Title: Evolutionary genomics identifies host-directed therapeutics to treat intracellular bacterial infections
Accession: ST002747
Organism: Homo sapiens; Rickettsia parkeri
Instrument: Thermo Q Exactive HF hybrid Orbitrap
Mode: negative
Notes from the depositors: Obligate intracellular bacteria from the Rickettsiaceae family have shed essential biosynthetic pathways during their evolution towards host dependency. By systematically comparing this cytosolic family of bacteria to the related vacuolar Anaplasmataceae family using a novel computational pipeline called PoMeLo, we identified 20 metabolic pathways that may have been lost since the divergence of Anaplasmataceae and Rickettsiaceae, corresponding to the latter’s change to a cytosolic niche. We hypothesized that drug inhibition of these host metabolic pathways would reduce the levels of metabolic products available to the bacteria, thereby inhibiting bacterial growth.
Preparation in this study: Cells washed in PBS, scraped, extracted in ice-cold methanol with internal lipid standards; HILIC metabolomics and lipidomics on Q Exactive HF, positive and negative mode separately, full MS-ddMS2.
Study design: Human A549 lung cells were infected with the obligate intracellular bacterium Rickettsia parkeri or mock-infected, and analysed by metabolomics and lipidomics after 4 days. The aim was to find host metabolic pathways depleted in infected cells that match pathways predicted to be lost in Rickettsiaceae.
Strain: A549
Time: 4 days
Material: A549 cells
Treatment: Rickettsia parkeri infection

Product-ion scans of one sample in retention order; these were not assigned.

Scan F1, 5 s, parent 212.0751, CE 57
68.645|100%
81.939|95%
179.414|94%

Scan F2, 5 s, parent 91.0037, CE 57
57.470|100%
77.966|88%

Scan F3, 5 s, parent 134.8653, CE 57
50.680|81%
51.754|100%
54.759|94%
117.940|89%

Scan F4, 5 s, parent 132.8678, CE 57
70.477|100%
76.327|79%
83.333|81%
95.902|85%

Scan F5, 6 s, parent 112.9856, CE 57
50.490|90%
60.537|95%
76.718|100%

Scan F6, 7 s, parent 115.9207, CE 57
69.738|86%
72.454|100%
103.024|88%

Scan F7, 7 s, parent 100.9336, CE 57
67.258|79%
70.489|100%
78.336|83%

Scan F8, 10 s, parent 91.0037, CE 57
52.643|100%
67.666|81%
68.353|85%
73.079|81%

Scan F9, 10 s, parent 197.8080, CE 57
129.069|95%
143.596|100%

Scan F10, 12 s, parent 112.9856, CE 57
53.918|76%
72.089|100%

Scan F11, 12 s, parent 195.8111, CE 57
59.733|67%
67.361|70%
68.484|66%
73.959|85%
79.502|85%
103.053|75%
104.745|81%
105.456|76%
111.525|80%
130.450|82%
131.739|100%
168.336|79%

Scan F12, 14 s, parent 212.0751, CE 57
65.743|69%
66.134|74%
66.696|73%
68.761|100%
70.665|76%
71.917|82%
83.451|90%
90.923|86%
118.622|96%
179.423|85%

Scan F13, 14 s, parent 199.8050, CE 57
73.698|80%
121.045|83%
134.764|100%
153.699|84%
156.045|92%
192.191|89%

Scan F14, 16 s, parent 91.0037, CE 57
75.976|98%
82.153|97%
89.448|100%

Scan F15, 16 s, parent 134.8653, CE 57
57.321|91%
59.888|93%
68.761|99%
71.716|100%

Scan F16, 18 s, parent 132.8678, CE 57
50.377|94%
53.822|100%
70.343|99%

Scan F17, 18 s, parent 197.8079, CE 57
65.005|85%
74.390|98%
83.303|91%
89.322|85%
108.232|96%
148.449|100%
157.774|94%
177.360|84%

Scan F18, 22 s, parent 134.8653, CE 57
51.032|89%
51.719|100%
57.104|88%
57.486|92%
77.357|91%

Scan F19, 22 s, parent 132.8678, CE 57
63.853|90%
88.281|100%
118.796|93%
120.809|97%

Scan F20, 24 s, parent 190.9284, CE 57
79.509|94%
120.533|100%

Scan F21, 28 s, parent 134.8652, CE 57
53.309|91%
58.150|100%
69.590|89%
103.133|90%
107.919|90%

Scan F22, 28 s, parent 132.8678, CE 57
58.194|88%
69.114|84%
70.577|83%
72.554|100%

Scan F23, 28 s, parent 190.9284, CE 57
56.903|86%
63.784|100%
67.516|86%
118.778|89%
178.574|96%

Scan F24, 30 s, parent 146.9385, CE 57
53.516|97%
71.322|97%
88.054|100%
88.883|86%
109.622|87%

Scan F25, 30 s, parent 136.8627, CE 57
56.461|100%
75.846|80%
91.485|92%
93.590|95%

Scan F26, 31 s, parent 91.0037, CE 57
72.028|100%
73.482|79%

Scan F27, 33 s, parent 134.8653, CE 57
57.206|94%
84.117|100%

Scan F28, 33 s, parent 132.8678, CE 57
55.194|79%
79.002|92%
92.152|100%
102.833|75%
105.957|84%

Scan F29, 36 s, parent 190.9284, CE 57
62.648|98%
85.416|77%
86.199|77%
94.840|77%
107.090|86%
165.160|100%

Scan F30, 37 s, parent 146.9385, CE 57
56.302|100%
60.733|82%
78.486|86%
134.359|87%
